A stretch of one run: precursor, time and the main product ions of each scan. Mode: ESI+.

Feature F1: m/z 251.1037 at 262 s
```
  158.988: 23
  161.134: 35
  177.009: 16
  178.077: 24
  183.935: 14
  190.075: 20
  199.081: 74
  208.084: 100
  217.095: 15
  251.105: 84
```

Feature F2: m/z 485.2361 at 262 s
```
  156.094: 3
  162.139: 3
  213.161: 4
  277.109: 4
  285.132: 4
  381.182: 5
  399.111: 4
  399.197: 68
  400.198: 13
  485.234: 100
```

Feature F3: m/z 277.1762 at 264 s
```
  95.085: 5
  202.040: 5
  213.981: 5
  217.028: 5
  234.921: 7
  234.953: 30
  235.040: 6
  252.964: 10
  254.761: 5
  277.175: 100
```

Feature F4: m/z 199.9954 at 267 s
```
  157.964: 15
  158.001: 24
  158.968: 33
  174.969: 22
  175.973: 30
  176.016: 19
  176.980: 57
  184.153: 18
  193.988: 18
  199.996: 100
```

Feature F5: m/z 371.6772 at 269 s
```
  177.054: 7
  279.125: 5
  315.081: 5
  328.144: 4
  340.658: 8
  343.079: 20
  357.673: 5
  358.108: 5
  362.673: 6
  371.677: 100
```

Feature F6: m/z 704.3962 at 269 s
```
  185.130: 14
  221.127: 15
  249.122: 16
  337.105: 14
  395.110: 15
  401.219: 18
  419.234: 16
  686.416: 21
  687.390: 17
  704.406: 100
```

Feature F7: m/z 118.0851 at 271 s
```
  83.986: 9
  118.085: 100
```

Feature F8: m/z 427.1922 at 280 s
```
  172.064: 8
  189.164: 6
  201.009: 8
  208.086: 11
  272.218: 7
  298.741: 9
  336.887: 8
  368.841: 7
  411.209: 12
  427.195: 100
```

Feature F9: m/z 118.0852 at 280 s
```
  117.076: 8
  117.096: 9
  118.054: 12
  118.085: 100
```

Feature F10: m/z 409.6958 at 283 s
```
  130.064: 12
  131.076: 3
  205.236: 4
  274.174: 3
  299.095: 3
  367.189: 5
  370.877: 6
  388.894: 7
  395.703: 5
  409.696: 100
```

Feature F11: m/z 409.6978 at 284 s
```
  130.065: 21
  205.991: 7
  261.125: 10
  297.909: 8
  324.864: 10
  334.872: 8
  371.188: 8
  388.893: 8
  407.229: 7
  409.697: 100
```

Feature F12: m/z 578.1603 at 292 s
```
  345.091: 9
  358.379: 8
  371.060: 51
  380.073: 9
  386.082: 12
  394.101: 14
  395.085: 17
  395.110: 20
  563.131: 10
  578.166: 100
```

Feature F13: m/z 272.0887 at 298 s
```
  186.057: 1
  204.119: 1
  213.048: 1
  214.053: 3
  229.075: 2
  257.066: 17
  258.074: 2
  264.254: 1
  264.713: 2
  272.090: 100
```

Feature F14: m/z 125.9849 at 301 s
```
  83.050: 14
  84.959: 100
  120.979: 9
  125.982: 7
```

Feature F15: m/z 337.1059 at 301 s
```
  196.046: 7
  214.037: 7
  258.998: 8
  267.916: 7
  276.906: 9
  295.132: 7
  306.967: 6
  308.903: 6
  312.929: 10
  337.106: 100
```

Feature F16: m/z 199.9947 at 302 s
```
  158.000: 38
  158.970: 21
  174.973: 14
  175.948: 13
  175.971: 13
  176.008: 30
  176.978: 24
  180.942: 15
  198.032: 13
  199.996: 100
```

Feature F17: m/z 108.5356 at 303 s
```
  87.004: 39
  88.511: 11
  96.008: 6
  98.511: 100
```

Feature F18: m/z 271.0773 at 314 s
```
  212.035: 15
  213.025: 29
  227.043: 17
  233.038: 98
  236.016: 19
  242.043: 74
  248.063: 15
  251.040: 100
  252.059: 56
  257.060: 15
```

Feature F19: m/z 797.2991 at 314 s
```
  395.076: 5
  395.167: 100
  396.170: 17
  397.171: 3
  425.119: 24
  426.123: 4
```

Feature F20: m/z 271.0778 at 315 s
```
  160.906: 15
  233.038: 100
  235.145: 16
  236.042: 39
  241.054: 21
  242.045: 56
  243.059: 19
  251.033: 22
  252.056: 33
  254.050: 18
```

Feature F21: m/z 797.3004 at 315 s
```
  373.087: 2
  395.073: 9
  395.167: 100
  396.170: 16
  397.173: 3
  410.095: 4
  425.120: 43
  426.121: 7
```

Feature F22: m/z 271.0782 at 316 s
```
  215.216: 53
  220.022: 51
  225.022: 50
  227.032: 49
  233.038: 100
  244.058: 65
  249.066: 55
  251.042: 73
  252.058: 62
  253.177: 73
```

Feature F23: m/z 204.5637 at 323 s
```
  163.000: 28
  170.043: 100
  179.054: 41
  181.022: 30
  184.051: 66
  185.056: 27
  186.041: 26
  191.051: 52
  192.040: 72
  193.054: 31
```

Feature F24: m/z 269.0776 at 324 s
```
  185.060: 72
  196.056: 74
  212.079: 58
  250.035: 66
  251.067: 74
  258.079: 100
  259.078: 66
  261.140: 64
  266.072: 92
  266.232: 66
```

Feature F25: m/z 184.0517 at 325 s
```
  133.985: 13
  156.130: 9
  159.967: 21
  160.938: 9
  161.036: 59
  170.041: 100
  171.044: 9
  177.978: 14
  179.046: 48
  182.051: 47
```

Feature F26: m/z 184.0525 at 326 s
```
  133.041: 12
  152.028: 16
  159.969: 11
  161.034: 100
  170.042: 83
  171.046: 9
  173.046: 9
  173.084: 6
  179.044: 65
  182.050: 29
```

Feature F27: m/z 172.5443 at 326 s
```
  88.012: 16
  131.010: 15
  131.922: 12
  132.001: 33
  147.035: 19
  150.013: 68
  155.086: 13
  161.042: 22
  161.185: 14
  170.042: 100
```

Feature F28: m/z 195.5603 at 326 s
```
  152.030: 16
  161.036: 93
  170.040: 100
  173.047: 14
  174.969: 7
  179.047: 44
  182.050: 26
  184.051: 16
  191.056: 11
  193.056: 92
```

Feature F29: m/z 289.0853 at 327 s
```
  175.040: 9
  229.086: 16
  248.054: 9
  251.067: 19
  257.063: 25
  266.070: 84
  269.079: 6
  275.075: 100
  285.043: 10
  287.087: 5
```

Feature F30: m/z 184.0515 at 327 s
```
  143.028: 8
  152.029: 27
  155.077: 7
  156.135: 11
  159.966: 12
  161.036: 100
  170.042: 65
  179.045: 32
  182.049: 20
  184.050: 7
```

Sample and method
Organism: Citrus sinensis
Instrument: maXis 4G
Preparation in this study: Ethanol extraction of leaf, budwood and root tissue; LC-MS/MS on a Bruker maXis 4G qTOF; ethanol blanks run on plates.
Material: Roots
Disease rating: 3.5
Extract: ethanol
Setting: orchard grove
Strain: Parson Brown scion
Health: Sick
Genotype: rootstock Sour Orange
Dataset: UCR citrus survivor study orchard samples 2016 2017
